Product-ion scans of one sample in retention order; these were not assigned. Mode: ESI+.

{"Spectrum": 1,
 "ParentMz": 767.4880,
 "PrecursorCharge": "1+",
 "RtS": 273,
 "m_z": [195.099, 231.107, 253.127, 271.138, 295.138, 313.149, 317.194, 335.206, 336.210, 353.217, 354.218, 355.206, 395.238, 396.242],
 "i": [54, 60, 120, 61, 66, 39, 112, 463, 64, 361, 53, 50, 999, 110]}

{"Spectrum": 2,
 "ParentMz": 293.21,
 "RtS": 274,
 "m_z": [55.055, 67.055, 71.086, 81.034, 81.070, 93.070, 95.049, 95.086, 99.080, 149.096, 151.111, 152.115, 163.111, 177.127],
 "i": [58, 69, 124, 52, 75, 69, 272, 94, 56, 49, 999, 64, 91, 71]}

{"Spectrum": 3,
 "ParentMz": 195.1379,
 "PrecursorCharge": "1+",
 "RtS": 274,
 "m_z": [67.055, 69.070, 79.055, 81.034, 81.070, 83.050, 91.055, 93.070, 95.086, 107.086, 133.101, 135.117, 149.132, 159.117],
 "i": [450, 154, 265, 197, 999, 172, 167, 583, 419, 283, 136, 337, 184, 159]}

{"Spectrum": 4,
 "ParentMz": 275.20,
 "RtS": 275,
 "m_z": [67.055, 81.070, 91.055, 93.070, 95.086, 105.070, 107.086, 119.086, 131.086, 133.101, 145.101, 147.117, 159.117, 275.200],
 "i": [247, 359, 459, 346, 276, 801, 341, 730, 248, 999, 334, 683, 257, 881]}

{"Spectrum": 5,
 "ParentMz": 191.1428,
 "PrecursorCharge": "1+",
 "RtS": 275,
 "m_z": [71.050, 93.070, 105.070, 107.086, 109.101, 121.101, 123.080, 131.085, 133.101, 135.080, 147.117, 149.132, 173.132, 191.143],
 "i": [165, 121, 155, 304, 241, 275, 190, 616, 394, 999, 131, 137, 275, 811]}

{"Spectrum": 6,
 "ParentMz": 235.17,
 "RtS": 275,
 "m_z": [93.070, 105.070, 107.086, 119.085, 121.101, 159.116, 163.111, 171.116, 173.132, 175.148, 177.127, 193.158, 217.158, 235.168],
 "i": [254, 553, 227, 376, 211, 999, 260, 642, 326, 387, 476, 401, 209, 278]}

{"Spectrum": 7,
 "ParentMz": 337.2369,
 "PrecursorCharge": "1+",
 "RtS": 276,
 "m_z": [67.055, 81.070, 93.070, 95.086, 105.070, 107.086, 109.101, 111.081, 119.085, 121.101, 133.101, 147.116, 165.127, 277.216],
 "i": [730, 999, 664, 760, 432, 567, 452, 981, 403, 585, 543, 538, 607, 940]}

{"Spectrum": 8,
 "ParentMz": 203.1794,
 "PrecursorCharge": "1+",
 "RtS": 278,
 "m_z": [69.070, 81.070, 93.070, 95.086, 105.070, 107.086, 109.101, 119.086, 121.101, 123.117, 133.101, 147.117, 161.132, 203.179],
 "i": [146, 344, 82, 232, 384, 135, 194, 501, 112, 89, 408, 708, 316, 999]}

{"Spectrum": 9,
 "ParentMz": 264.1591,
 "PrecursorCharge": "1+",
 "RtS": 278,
 "m_z": [57.071, 81.070, 93.034, 95.049, 111.044, 123.044, 124.047, 149.023, 166.050, 167.053, 264.159],
 "i": [162, 31, 41, 213, 104, 984, 38, 252, 999, 49, 139]}

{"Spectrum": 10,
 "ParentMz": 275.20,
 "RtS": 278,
 "m_z": [67.055, 81.070, 91.055, 93.070, 95.086, 105.070, 107.086, 119.086, 131.085, 133.101, 145.101, 147.117, 159.117, 275.200],
 "i": [225, 391, 479, 273, 352, 773, 272, 752, 266, 999, 299, 702, 235, 807]}

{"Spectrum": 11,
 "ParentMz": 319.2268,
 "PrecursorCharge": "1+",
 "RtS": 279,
 "m_z": [57.034, 57.071, 95.086, 121.101, 123.080, 123.117, 149.096, 187.148, 205.158, 217.159, 241.195, 259.205, 301.215, 319.226],
 "i": [599, 699, 666, 462, 779, 704, 999, 714, 502, 515, 460, 515, 588, 854]}

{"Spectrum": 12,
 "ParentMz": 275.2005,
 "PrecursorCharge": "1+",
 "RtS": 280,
 "m_z": [67.055, 79.055, 81.070, 91.055, 93.070, 95.086, 105.070, 107.086, 119.086, 121.101, 133.101, 135.117, 147.117, 275.200],
 "i": [607, 583, 748, 619, 993, 624, 885, 776, 968, 559, 999, 410, 841, 546]}

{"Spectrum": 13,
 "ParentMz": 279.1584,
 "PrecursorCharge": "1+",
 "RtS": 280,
 "m_z": [67.055, 81.070, 93.070, 95.086, 107.086, 109.101, 121.101, 135.117, 149.023, 149.132, 173.132, 191.142, 205.122, 279.158],
 "i": [685, 926, 357, 780, 269, 361, 213, 206, 410, 241, 349, 222, 999, 255]}

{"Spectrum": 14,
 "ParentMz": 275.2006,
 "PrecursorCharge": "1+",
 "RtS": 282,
 "m_z": [67.055, 81.070, 91.055, 93.070, 95.086, 105.070, 107.086, 119.086, 131.085, 133.101, 145.101, 147.117, 159.117, 275.200],
 "i": [228, 376, 518, 302, 335, 802, 332, 920, 218, 999, 288, 659, 256, 931]}

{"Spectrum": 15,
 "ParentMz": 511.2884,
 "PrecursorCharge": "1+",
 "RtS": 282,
 "m_z": [64.083, 64.086, 117.055, 235.130, 335.218, 351.137, 351.177, 352.180, 391.243, 395.238, 433.256, 451.266, 452.271, 511.288],
 "i": [179, 80, 41, 102, 209, 37, 679, 43, 274, 92, 44, 999, 185, 286]}

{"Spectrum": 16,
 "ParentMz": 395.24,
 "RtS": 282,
 "m_z": [81.070, 93.070, 95.086, 98.097, 99.100, 182.154, 195.099, 311.117, 312.120, 335.219, 395.240],
 "i": [32, 32, 38, 999, 32, 146, 165, 471, 41, 93, 135]}

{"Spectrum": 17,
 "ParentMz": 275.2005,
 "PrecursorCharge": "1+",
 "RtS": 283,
 "m_z": [67.055, 69.070, 79.055, 81.070, 91.055, 93.070, 95.086, 105.070, 107.086, 119.086, 121.101, 133.101, 147.117, 275.200],
 "i": [457, 366, 387, 676, 519, 630, 509, 868, 577, 849, 420, 999, 755, 644]}

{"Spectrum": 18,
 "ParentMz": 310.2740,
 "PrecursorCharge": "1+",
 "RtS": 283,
 "m_z": [60.045, 67.055, 74.061, 79.055, 81.070, 93.070, 95.086, 107.086, 121.101, 124.076, 262.253, 274.253, 292.263, 310.274],
 "i": [262, 190, 231, 121, 224, 323, 178, 138, 144, 166, 126, 204, 999, 214]}

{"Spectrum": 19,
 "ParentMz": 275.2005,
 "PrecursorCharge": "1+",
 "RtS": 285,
 "m_z": [67.055, 81.070, 91.055, 93.070, 95.086, 105.070, 107.086, 119.086, 131.085, 133.101, 145.101, 147.117, 159.117, 275.200],
 "i": [267, 427, 493, 358, 330, 819, 309, 800, 255, 999, 313, 746, 280, 898]}

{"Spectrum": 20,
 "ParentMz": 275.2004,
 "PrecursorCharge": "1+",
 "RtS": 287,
 "m_z": [67.055, 69.070, 79.055, 81.070, 91.055, 93.070, 95.086, 105.070, 107.086, 119.086, 121.101, 133.101, 147.117, 275.200],
 "i": [411, 300, 346, 549, 538, 538, 392, 852, 478, 838, 319, 999, 619, 621]}

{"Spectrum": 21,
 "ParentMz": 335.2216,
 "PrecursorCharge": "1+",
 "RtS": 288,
 "m_z": [67.055, 81.070, 91.055, 93.070, 95.086, 105.070, 107.086, 109.101, 119.086, 121.101, 133.101, 145.101, 147.117, 275.200],
 "i": [448, 928, 724, 738, 838, 999, 635, 473, 860, 439, 921, 431, 678, 743]}

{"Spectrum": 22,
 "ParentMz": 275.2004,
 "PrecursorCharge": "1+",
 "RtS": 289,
 "m_z": [67.055, 69.070, 81.070, 91.055, 93.070, 95.086, 105.070, 107.086, 119.086, 131.085, 133.101, 145.101, 147.117, 275.200],
 "i": [299, 255, 410, 506, 325, 349, 857, 298, 925, 274, 999, 280, 786, 873]}

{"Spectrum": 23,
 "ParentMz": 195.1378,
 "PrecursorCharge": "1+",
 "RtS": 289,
 "m_z": [67.055, 79.055, 81.034, 81.070, 91.054, 93.070, 95.049, 95.086, 107.086, 133.101, 135.117, 149.132, 159.117, 167.070],
 "i": [516, 247, 337, 999, 258, 630, 598, 421, 336, 293, 521, 258, 238, 474]}

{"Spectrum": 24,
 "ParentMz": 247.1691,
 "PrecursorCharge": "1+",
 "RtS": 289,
 "m_z": [55.019, 105.070, 119.086, 145.101, 159.117, 163.111, 169.101, 171.117, 173.132, 187.148, 189.127, 193.159, 196.124, 229.158],
 "i": [999, 581, 352, 486, 315, 516, 381, 591, 388, 319, 529, 301, 313, 369]}

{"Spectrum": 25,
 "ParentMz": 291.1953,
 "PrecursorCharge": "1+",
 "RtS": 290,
 "m_z": [57.071, 67.055, 81.070, 85.065, 93.070, 95.049, 107.086, 109.101, 119.086, 135.080, 137.096, 163.112, 207.138, 245.190],
 "i": [999, 290, 228, 930, 211, 252, 184, 302, 187, 190, 250, 188, 196, 191]}

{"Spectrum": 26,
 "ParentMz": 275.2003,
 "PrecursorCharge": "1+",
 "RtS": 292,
 "m_z": [67.055, 69.070, 81.070, 91.055, 93.070, 95.086, 105.070, 107.086, 119.086, 131.086, 133.101, 145.101, 147.117, 275.201],
 "i": [276, 228, 390, 502, 340, 267, 816, 256, 770, 275, 999, 237, 642, 787]}

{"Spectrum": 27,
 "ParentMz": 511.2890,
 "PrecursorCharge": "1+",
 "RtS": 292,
 "m_z": [67.055, 69.070, 117.055, 119.086, 195.099, 311.146, 335.220, 351.178, 353.229, 391.243, 395.239, 451.266, 452.271, 511.289],
 "i": [41, 43, 43, 60, 43, 537, 194, 122, 229, 130, 149, 999, 179, 372]}

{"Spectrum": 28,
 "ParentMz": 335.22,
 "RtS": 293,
 "m_z": [67.055, 81.070, 91.054, 93.070, 95.086, 105.070, 107.086, 109.101, 119.086, 133.101, 145.101, 147.117, 275.200, 335.219],
 "i": [329, 420, 387, 391, 511, 731, 391, 540, 736, 999, 300, 472, 548, 401]}

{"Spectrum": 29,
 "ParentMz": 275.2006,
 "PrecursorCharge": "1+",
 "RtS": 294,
 "m_z": [67.055, 79.055, 81.070, 91.055, 93.070, 95.086, 105.070, 107.086, 119.086, 121.101, 133.101, 135.117, 147.117, 275.200],
 "i": [505, 484, 709, 653, 777, 541, 841, 573, 859, 467, 999, 334, 623, 584]}

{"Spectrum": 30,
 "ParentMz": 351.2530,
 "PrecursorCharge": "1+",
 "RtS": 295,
 "m_z": [67.055, 79.055, 81.070, 93.070, 95.086, 105.070, 107.086, 119.086, 121.101, 133.101, 135.117, 147.117, 161.133, 259.206],
 "i": [584, 509, 716, 999, 607, 541, 709, 596, 648, 832, 585, 839, 525, 860]}

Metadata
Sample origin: Euphorbiaceae
Mass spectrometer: Q-Exactive Plus
Preparation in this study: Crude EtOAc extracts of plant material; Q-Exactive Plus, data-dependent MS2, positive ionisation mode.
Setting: New Caledonia
Extract: ethyl acetate
Method: Q-Exactive Plus, ddMS2, positive mode
Material: plant crude extract
Title: New Caledonian Euphorbiaceae part1
Accession: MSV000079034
